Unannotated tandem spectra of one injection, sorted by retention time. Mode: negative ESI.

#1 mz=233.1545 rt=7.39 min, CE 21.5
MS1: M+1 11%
71.0288 84
71.0324 51
87.0706 21
101.9885 22
233.1544 1000

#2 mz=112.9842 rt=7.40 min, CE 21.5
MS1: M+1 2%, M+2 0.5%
68.9942 1000
112.9842 95

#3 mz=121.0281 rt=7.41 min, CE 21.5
70.8513 184
77.0936 28
81.6189 36
121.0282 1000

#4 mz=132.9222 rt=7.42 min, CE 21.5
100.9321 75
115.9193 1000
116.9194 44
132.9222 222

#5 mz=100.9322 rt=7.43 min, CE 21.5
99.9243 335
100.8918 6
100.8982 6
100.9245 346
100.9321 1000
100.9623 9

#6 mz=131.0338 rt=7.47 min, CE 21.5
63.0088 46
71.0230 49
71.0279 133
71.0316 129
85.0638 67
87.0435 227
98.9374 83
99.9243 580
113.0227 63
113.9249 1000
131.0337 71

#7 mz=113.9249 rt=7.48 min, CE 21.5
68.9942 234
69.9976 237
83.0771 11
97.9298 110
113.9249 1000

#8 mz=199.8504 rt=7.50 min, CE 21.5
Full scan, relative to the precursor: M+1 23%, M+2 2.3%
70.3640 46
99.9242 60
199.8502 1000

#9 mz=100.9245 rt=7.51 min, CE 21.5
99.9243 364
100.8955 5
100.9025 9
100.9246 377
100.9321 1000
100.9654 7

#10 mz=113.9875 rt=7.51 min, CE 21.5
68.9942 946
69.9976 1000
97.9299 659
113.9878 212

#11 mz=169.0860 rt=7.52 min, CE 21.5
54.8456 61
68.7588 60
69.1689 57
70.7583 263
70.7625 117
82.1451 57
96.4811 58
98.2633 59
118.1963 60
121.6755 64
125.0959 1000
169.0863 270

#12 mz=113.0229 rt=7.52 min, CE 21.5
68.9942 1000

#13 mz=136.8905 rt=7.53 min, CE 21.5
71.0139 22
71.0268 70
71.0312 59
93.0329 100
93.0441 53
136.8904 1000

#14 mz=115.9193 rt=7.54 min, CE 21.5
99.9243 112
115.9193 1000

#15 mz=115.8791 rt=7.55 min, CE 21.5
97.9299 52
99.9243 1000

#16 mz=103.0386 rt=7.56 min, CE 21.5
57.0330 738
59.0487 210
99.9242 244
100.9245 1000
103.0388 240

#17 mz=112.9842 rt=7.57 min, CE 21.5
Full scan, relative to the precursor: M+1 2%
68.9942 1000
70.0287 20
112.9842 97

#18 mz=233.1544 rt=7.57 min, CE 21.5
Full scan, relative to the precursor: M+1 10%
71.0250 35
71.0297 71
71.0331 45
188.9403 28
199.8678 25
224.0265 24
233.1543 1000

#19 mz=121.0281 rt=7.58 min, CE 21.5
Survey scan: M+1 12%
53.0477 35
74.8950 38
92.0010 37
94.0283 32
121.0281 1000

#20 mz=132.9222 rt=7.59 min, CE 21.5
100.9322 78
115.9193 1000
116.9195 42
132.9222 211

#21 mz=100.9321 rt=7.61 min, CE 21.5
71.0260 15
71.0301 11
100.9321 1000

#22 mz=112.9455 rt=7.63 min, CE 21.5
68.9942 1000

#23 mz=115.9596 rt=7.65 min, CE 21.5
71.0300 66
99.9243 1000
115.9594 64

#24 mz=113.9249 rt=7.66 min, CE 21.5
68.9942 246
69.9976 201
96.9509 9
97.9298 114
113.9249 1000

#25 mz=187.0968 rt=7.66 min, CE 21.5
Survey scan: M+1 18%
71.0269 176
71.0310 151
97.9297 116
98.9376 70
99.9242 92
113.9250 177
114.9331 77
125.0958 511
142.8971 70
142.9282 87
143.8982 80
158.8919 127
159.8933 168
165.8279 58
187.0968 1000

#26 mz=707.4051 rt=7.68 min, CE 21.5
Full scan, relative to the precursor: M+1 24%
71.0274 142
71.0315 102
97.0943 32
129.1467 38
372.6775 41
531.8102 45
707.4047 1000

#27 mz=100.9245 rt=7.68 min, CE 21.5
99.9243 379
100.8978 6
100.9246 404
100.9321 1000
100.9637 7

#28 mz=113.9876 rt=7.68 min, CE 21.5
68.9647 48
68.9943 1000
69.9976 923
97.9300 449
113.9874 224

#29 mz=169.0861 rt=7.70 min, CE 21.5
69.8995 223
69.9038 520
71.0486 74
125.0960 1000
169.0861 304

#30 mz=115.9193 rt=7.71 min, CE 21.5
99.9243 113
115.9193 1000

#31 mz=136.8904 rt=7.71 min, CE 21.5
77.9630 19
93.0331 87
93.0439 38
99.9239 21
136.8905 1000

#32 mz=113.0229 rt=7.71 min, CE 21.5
68.9942 1000

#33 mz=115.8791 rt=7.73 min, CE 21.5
99.9243 1000
115.8777 52

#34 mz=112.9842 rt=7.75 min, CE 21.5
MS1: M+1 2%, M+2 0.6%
68.9942 1000
69.5864 23
112.9842 104

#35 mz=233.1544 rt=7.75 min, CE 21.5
71.0277 45
71.0314 77
103.8790 30
108.9377 24
233.1543 1000

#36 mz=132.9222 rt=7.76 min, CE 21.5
100.9322 73
115.9193 1000
116.9194 34
132.9222 208

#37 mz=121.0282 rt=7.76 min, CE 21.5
71.0243 59
71.0300 119
71.0333 46
100.9238 54
116.0310 38
121.0282 1000

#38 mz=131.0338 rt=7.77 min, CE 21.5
70.8906 45
71.0269 158
71.0307 136
87.0435 144
99.9243 536
113.9248 1000
131.0329 52

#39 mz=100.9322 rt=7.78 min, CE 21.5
83.9290 6
100.9321 1000

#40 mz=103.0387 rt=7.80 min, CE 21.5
57.0331 730
71.0237 186
71.0291 450
71.0326 205
100.9245 1000
103.0387 220

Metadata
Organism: Solanum lycopersicum
MS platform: Thermo Q Exactive Plus Orbitrap
Study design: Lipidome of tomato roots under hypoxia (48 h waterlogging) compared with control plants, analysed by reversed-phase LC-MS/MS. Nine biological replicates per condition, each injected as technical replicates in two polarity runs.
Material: roots
Strain: Moneymaker
Extract: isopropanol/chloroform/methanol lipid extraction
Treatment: control (no waterlogging)
Method: C30 reversed phase, negative mode
Data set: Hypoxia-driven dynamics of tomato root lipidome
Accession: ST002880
